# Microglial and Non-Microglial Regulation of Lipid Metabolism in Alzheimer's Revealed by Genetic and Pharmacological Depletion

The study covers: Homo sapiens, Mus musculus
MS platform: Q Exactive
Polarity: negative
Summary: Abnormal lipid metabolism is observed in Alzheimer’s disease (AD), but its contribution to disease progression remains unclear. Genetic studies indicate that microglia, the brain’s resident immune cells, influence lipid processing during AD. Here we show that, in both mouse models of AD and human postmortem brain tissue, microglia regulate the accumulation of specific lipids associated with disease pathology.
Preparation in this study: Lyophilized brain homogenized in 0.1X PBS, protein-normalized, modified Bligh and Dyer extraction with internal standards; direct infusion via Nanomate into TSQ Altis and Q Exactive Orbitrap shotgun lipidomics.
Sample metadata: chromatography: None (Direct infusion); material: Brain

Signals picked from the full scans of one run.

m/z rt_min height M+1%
843.590 3.25 3.9e4 -
747.432 3.26 4.5e4 -
890.680 3.27 3.9e4 -
590.497 3.27 3.7e4 -
597.426 3.28 3.6e4 -
684.471 3.28 3.4e4 -
681.501 3.28 2.8e4 -
900.481 3.29 4.6e4 -
776.478 3.31 4.2e4 -
542.372 3.31 4.1e4 -
987.917 3.31 3.0e4 -
809.562 3.33 4.5e4 -
864.612 3.33 4.2e4 -
904.594 3.33 3.6e4 110
753.559 3.35 4.5e4 -
760.944 3.35 4.0e4 -
588.952 3.36 4.6e4 -
715.564 3.36 4.2e4 -
918.830 3.36 3.4e4 -
709.940 3.37 4.6e4 -
873.593 3.37 4.4e4 -
656.572 3.37 4.1e4 -
906.593 3.37 3.9e4 -
662.535 3.37 3.4e4 -
654.556 3.38 4.0e4 -
952.928 3.38 3.9e4 -
768.953 3.38 3.6e4 -
641.525 3.38 3.2e4 -
903.520 3.38 4.3e4 -
917.510 3.38 3.7e4 -
795.593 3.40 4.3e4 -
810.539 3.41 3.1e4 -
834.945 3.42 4.6e4 -
820.539 3.42 4.4e4 -
809.562 3.42 3.9e4 -
552.270 3.42 3.7e4 -
626.525 3.43 4.6e4 -
849.593 3.43 4.5e4 -
860.553 3.43 3.5e4 -
776.939 3.44 4.2e4 -
808.927 3.44 3.8e4 -
987.917 3.44 3.8e4 -
633.501 3.45 4.5e4 -
879.497 3.45 4.5e4 -
880.605 3.45 4.2e4 -
870.618 3.45 3.7e4 -
833.519 3.45 4.0e4 -
955.926 3.45 3.6e4 -
590.497 3.48 3.7e4 -
848.516 3.50 3.7e4 -
625.941 3.50 3.3e4 -
746.557 3.51 4.1e4 -
872.670 3.51 4.0e4 -
759.469 3.51 3.6e4 -
908.636 3.52 4.7e4 -
876.482 3.52 3.7e4 -
819.571 3.52 4.4e4 -
810.941 3.53 3.8e4 -
732.551 3.55 4.6e4 -
807.675 3.55 3.8e4 -
918.830 3.55 3.5e4 -
834.945 3.56 4.3e4 -
802.492 3.56 4.0e4 -
900.482 3.56 3.2e4 -
588.953 3.57 4.6e4 -
975.917 3.57 4.2e4 -
888.932 3.57 4.0e4 -
904.594 3.57 4.0e4 -
856.496 3.57 4.0e4 -
923.609 3.57 3.9e4 -
542.372 3.58 4.5e4 -
568.264 3.58 3.6e4 -
877.668 3.58 4.2e4 -
754.548 3.58 4.1e4 -
910.934 3.59 3.4e4 -
810.596 3.60 4.2e4 -
718.531 3.60 3.9e4 -
814.719 3.61 4.7e4 -
936.916 3.61 4.3e4 -
620.942 3.61 4.2e4 -
742.494 3.61 4.0e4 -
726.942 3.61 3.8e4 -
879.497 3.62 4.6e4 -
754.548 3.65 3.8e4 -
753.559 3.65 4.7e4 -
832.540 3.66 4.4e4 -
884.444 3.66 4.2e4 -
848.563 3.67 3.8e4 -
740.424 3.68 4.6e4 -
847.502 3.68 4.3e4 -
935.941 3.69 4.6e4 -
552.270 3.69 4.4e4 -
903.520 3.70 4.1e4 -
808.927 3.70 4.1e4 -
806.498 3.72 3.7e4 -
633.501 3.73 4.1e4 -
819.609 3.73 3.6e4 -
760.483 3.75 4.6e4 -
715.563 3.75 4.4e4 -
890.680 3.75 4.2e4 -
818.605 3.75 3.9e4 -
751.425 3.76 4.7e4 -
850.507 3.76 4.7e4 -
788.939 3.76 4.6e4 -
746.556 3.76 4.6e4 -
579.445 3.76 4.2e4 -
838.537 3.76 4.2e4 -
886.441 3.76 3.7e4 -
874.649 3.76 3.6e4 -
626.525 3.76 3.6e4 -
758.566 3.76 3.4e4 -
776.477 3.76 3.4e4 -
833.502 3.77 3.5e4 -
820.639 3.78 4.2e4 -
747.432 3.79 4.6e4 -
921.845 3.80 4.7e4 -
726.942 3.80 4.2e4 -
856.519 3.81 4.5e4 -
923.609 3.81 3.9e4 -
732.550 3.81 3.9e4 -
848.563 3.81 3.8e4 -
628.379 3.81 3.7e4 -
746.407 3.82 3.2e4 -
681.500 3.83 3.3e4 -
662.535 3.83 3.3e4 -
818.579 3.84 4.5e4 -
844.483 3.86 3.6e4 -
873.520 3.86 3.6e4 -
849.593 3.86 4.6e4 -
824.527 3.86 3.1e4 -
625.941 3.88 4.3e4 -
810.539 3.89 4.7e4 -
689.482 3.89 4.1e4 -
955.926 3.90 4.4e4 -
814.513 3.90 3.7e4 -
760.944 3.91 4.0e4 -
861.545 3.91 3.9e4 -
753.559 3.92 4.3e4 -
641.525 3.92 4.0e4 -
820.639 3.92 3.9e4 -
680.571 3.93 4.2e4 -
776.477 3.93 3.8e4 -
628.379 3.93 3.4e4 -
590.497 3.93 4.4e4 -
809.561 3.93 4.1e4 -
754.548 3.94 4.6e4 -
886.441 3.96 3.9e4 -
867.517 3.96 3.8e4 -
904.594 3.96 3.3e4 -
